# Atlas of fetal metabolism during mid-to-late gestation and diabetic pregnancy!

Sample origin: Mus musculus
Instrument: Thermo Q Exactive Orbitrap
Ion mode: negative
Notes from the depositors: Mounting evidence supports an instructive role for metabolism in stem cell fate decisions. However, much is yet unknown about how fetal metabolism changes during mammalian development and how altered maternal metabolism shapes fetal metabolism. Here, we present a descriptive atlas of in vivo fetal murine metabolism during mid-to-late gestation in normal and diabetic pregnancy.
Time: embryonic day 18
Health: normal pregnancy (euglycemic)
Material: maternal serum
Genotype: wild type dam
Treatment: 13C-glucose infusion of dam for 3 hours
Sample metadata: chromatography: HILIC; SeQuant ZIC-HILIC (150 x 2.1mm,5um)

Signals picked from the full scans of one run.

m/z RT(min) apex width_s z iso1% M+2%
129.0176 10.39 3.2e5 10 - - -
97.9578 10.39 2.1e5 16 - - -
176.9154 10.39 2.0e5 16 - - -
96.9337 10.39 1.9e5 22 - - -
254.8931 10.39 1.7e5 19 - - -
96.9617 10.39 1.4e5 16 - - -
218.9037 10.39 1.3e5 28 - - -
336.8574 10.39 1.2e5 28 - - -
232.8820 10.39 1.2e5 25 - - -
96.9699 10.39 1.2e5 19 - - -
406.0137 10.39 1.1e5 28 - - -
254.9027 10.39 1.0e5 28 - - -
405.0440 10.39 8.8e4 19 - - -
96.9644 10.39 8.4e4 16 - - -
79.9555 10.39 8.1e4 19 - - -
606.9646 10.39 7.9e4 22 - - -
316.8713 10.39 7.5e4 19 - - -
198.9178 10.39 6.9e4 16 - - -
96.9713 10.39 6.2e4 25 - - -
292.8941 10.39 5.5e4 16 - - -
997.0225 10.39 4.7e4 19 - - -
236.8824 10.39 4.4e4 19 - - -
330.8495 10.39 4.1e4 22 - - -
198.9261 10.39 4.0e4 19 - - -
532.9552 10.39 4.0e4 22 - - -
503.9806 10.39 3.6e4 19 - - -
466.9705 10.39 3.4e4 22 - - -
726.9143 10.39 3.3e4 19 - - -
217.9075 10.39 2.9e4 22 - - -
175.9357 10.39 2.5e4 16 - - -
134.9144 10.39 2.4e4 76 - - -
196.9504 10.39 2.2e4 13 - - -
915.9871 10.39 1.9e4 22 - - -
352.8698 10.39 1.5e4 16 - - -
817.0584 10.39 1.4e4 29 - - -
369.0038 10.44 2.5e5 35 1 11 -
194.8546 10.44 1.7e5 22 - - -
183.0299 10.44 9.6e4 25 - - -
389.2546 10.44 9.1e4 32 - - -
432.9653 10.44 5.3e4 28 - - -
525.9295 10.44 4.4e4 19 - - -
368.0075 10.44 2.8e4 25 - - -
182.9812 10.44 2.7e4 25 - - -
71.0123 10.44 2.6e4 367 - - -
142.0493 10.44 2.3e4 367 - - -
338.8533 10.44 2.2e4 22 - - -
158.1253 10.44 2.1e4 363 - - -
256.8892 10.44 2.1e4 13 - - -
159.0647 10.44 1.9e4 38 - - -
143.0109 10.44 1.8e4 340 - - -
196.8493 10.44 1.7e4 16 - - -
200.0018 10.44 1.7e4 353 - - -
238.8903 10.44 1.6e4 19 - - -
412.9849 10.44 1.4e4 38 - - -
116.9055 10.44 1.3e4 350 - - -
96.9327 10.49 2.0e5 22 - - -
194.9962 10.49 1.4e5 22 - - -
96.9623 10.49 1.1e5 22 - - -
388.8419 10.49 1.0e5 32 - - -
308.0467 10.49 9.9e4 76 - - -
467.0261 10.49 9.7e4 32 1 22 -
392.0468 10.49 9.4e4 32 - - -
899.0549 10.49 5.8e4 22 - - -
389.1403 10.49 5.2e4 38 - - -
258.9905 10.49 5.2e4 25 - - -
877.0737 10.49 4.4e4 19 - - -
172.9475 10.49 3.3e4 19 - - -
434.8238 10.49 3.2e4 16 - - -
173.0677 10.49 2.2e4 16 - - -
725.0557 10.49 1.9e4 25 - - -
552.9149 10.49 1.8e4 19 - - -
155.1063 10.49 1.7e4 177 - - -
261.1486 10.49 1.6e4 312 - - -
85.0278 10.54 1.8e5 32 - - -
176.0180 10.54 1.0e5 19 - - -
182.9541 10.54 9.8e4 58 - - -
628.9465 10.54 8.5e4 25 - - -
801.0903 10.54 6.6e4 29 1 35 -
96.9720 10.54 5.5e4 16 - - -
389.1559 10.54 3.3e4 19 - - -
644.9210 10.54 1.9e4 35 - - -
720.0840 10.54 1.6e4 25 - - -
526.9687 10.54 1.4e4 19 - - -
144.0650 10.54 1.3e4 350 - - -
191.0073 10.60 1.9e5 25 - - -
291.2193 10.60 6.3e4 25 - - -
530.9793 10.60 5.4e4 22 - - -
921.0384 10.60 3.7e4 29 - - -
570.9988 10.60 2.3e4 25 - - -
220.1458 10.60 2.1e4 93 - - -
114.9564 10.60 2.0e4 360 - - -
218.9429 10.60 2.0e4 25 - - -
488.9526 10.60 1.8e4 16 - - -
394.9649 10.60 1.7e4 19 - - -
344.9966 10.60 1.6e4 22 - - -
126.0545 10.60 1.4e4 340 - - -
118.9026 10.60 1.4e4 337 - - -
191.0448 10.65 2.6e5 25 - - -
293.9961 10.65 1.6e5 22 1 11 60
191.0003 10.65 1.2e5 13 - - -
191.0383 10.65 8.3e4 22 - - -
291.9958 10.65 4.5e4 19 - - -
823.0711 10.65 4.0e4 22 - - -
182.9736 10.65 3.9e4 366 - - -
362.9177 10.65 3.2e4 19 - - -
312.9312 10.65 3.0e4 13 - - -
86.0312 10.65 2.6e4 22 - - -
94.9687 10.65 2.4e4 61 - - -
94.9544 10.65 2.3e4 83 - - -
110.9941 10.65 2.2e4 13 - - -
173.0338 10.65 1.7e4 19 - - -
137.0340 10.65 1.5e4 340 - - -
374.8976 10.65 1.3e4 64 - - -
372.9690 10.70 3.1e5 22 1 22 9
483.1081 10.70 2.1e5 16 1 32 -
605.1537 10.70 2.0e5 22 - - -
217.0145 10.70 9.1e4 22 1 26 -
433.0114 10.70 4.4e4 32 - - -
88.0104 10.70 4.1e4 25 - - -
725.1031 10.70 3.9e4 22 - - -
114.0172 10.70 3.8e4 22 - - -
406.9906 10.70 3.7e4 13 - - -
298.0015 10.70 2.1e4 16 - - -
627.1348 10.70 1.9e4 13 - - -
119.0334 10.70 1.9e4 181 - - -
154.9969 10.70 1.6e4 22 - - -
128.0701 10.70 1.5e4 186 - - -
184.9253 10.70 1.5e4 36 - - -
191.0092 10.76 3.4e5 25 1 16 -
190.9917 10.76 3.2e5 10 - - -
191.0253 10.76 3.0e5 19 1 23 -
87.0070 10.76 2.9e5 25 - - -
505.0904 10.76 2.4e5 19 1 27 14
191.0911 10.76 2.1e5 19 - - -
264.9509 10.76 1.5e5 43 1 9 -
182.8980 10.76 1.4e5 76 - - -
182.9906 10.76 1.3e5 13 - - -
192.0496 10.76 1.1e5 22 - - -
371.9730 10.76 8.7e4 19 - - -
175.0234 10.76 7.5e4 22 - - -
147.0282 10.76 5.8e4 32 - - -
450.9458 10.76 4.5e4 19 - - -
431.0145 10.76 3.3e4 25 - - -
625.0411 10.76 3.2e4 19 - - -
326.9416 10.76 3.1e4 26 - - -
95.0047 10.76 3.0e4 19 - - -
604.0635 10.76 2.7e4 19 - - -
449.0248 10.76 2.3e4 19 - - -
110.9761 10.76 2.0e4 16 - - -
185.0292 10.76 1.9e4 47 - - -
797.1784 10.76 1.8e4 13 - - -
130.9970 10.76 1.8e4 16 - - -
237.0904 10.76 1.2e4 304 - - -
310.9678 10.81 3.7e5 29 1 18 8
190.9805 10.81 1.3e5 16 1 19 -
182.9331 10.81 6.5e4 48 - - -
335.0459 10.81 6.0e4 32 - - -
527.0717 10.81 4.3e4 22 - - -
190.9970 10.81 4.0e4 22 - - -
619.9890 10.81 2.2e4 22 - - -
697.1155 10.81 2.2e4 13 - - -
521.0633 10.81 1.8e4 16 - - -
405.0268 10.86 2.1e5 26 1 43 21
189.1233 10.86 1.1e5 26 - - -
411.0411 10.86 5.8e4 16 - - -
427.0067 10.86 4.7e4 42 1 39 -
250.9853 10.86 2.9e4 25 - - -
408.0364 10.86 2.0e4 16 - - -
185.0802 10.86 1.5e4 318 - - -
296.9204 10.86 1.4e4 55 - - -
619.0341 10.86 1.4e4 16 - - -
357.0277 10.86 1.4e4 19 - - -
332.9494 10.91 5.2e4 37 - - -
228.9741 10.91 4.9e4 30 - - -
507.1554 10.91 2.9e4 26 - - -
402.1057 10.91 2.8e4 30 - - -
421.0009 10.91 2.6e4 16 - - -
408.9430 10.91 2.3e4 23 - - -
267.9611 10.91 2.2e4 40 - - -
503.0036 10.91 1.9e4 16 - - -
448.9890 10.91 1.8e4 23 - - -
330.9512 10.91 1.8e4 23 - - -
408.9547 10.91 1.7e4 20 - - -
430.9263 10.91 1.6e4 27 - - -
183.1012 10.91 1.3e4 153 - - -
131.0810 10.97 2.1e5 27 1 8 -
310.9772 10.97 1.4e5 26 1 16 10
169.0106 10.97 3.2e4 23 - - -
93.0330 10.97 2.7e4 373 - - -
424.0879 10.97 2.5e4 30 - - -
211.1050 10.97 1.9e4 17 - - -
312.9413 10.97 1.7e4 23 - - -
433.0232 10.97 1.6e4 13 - - -
234.9824 11.02 1.3e5 33 1 20 -
332.9592 11.02 5.0e4 30 1 24 -
251.0403 11.02 4.5e4 27 - - -
250.9563 11.02 2.3e4 37 - - -
286.9329 11.02 1.5e4 76 - - -
354.9311 11.02 1.4e4 41 - - -
274.9752 11.08 3.1e4 34 - - -
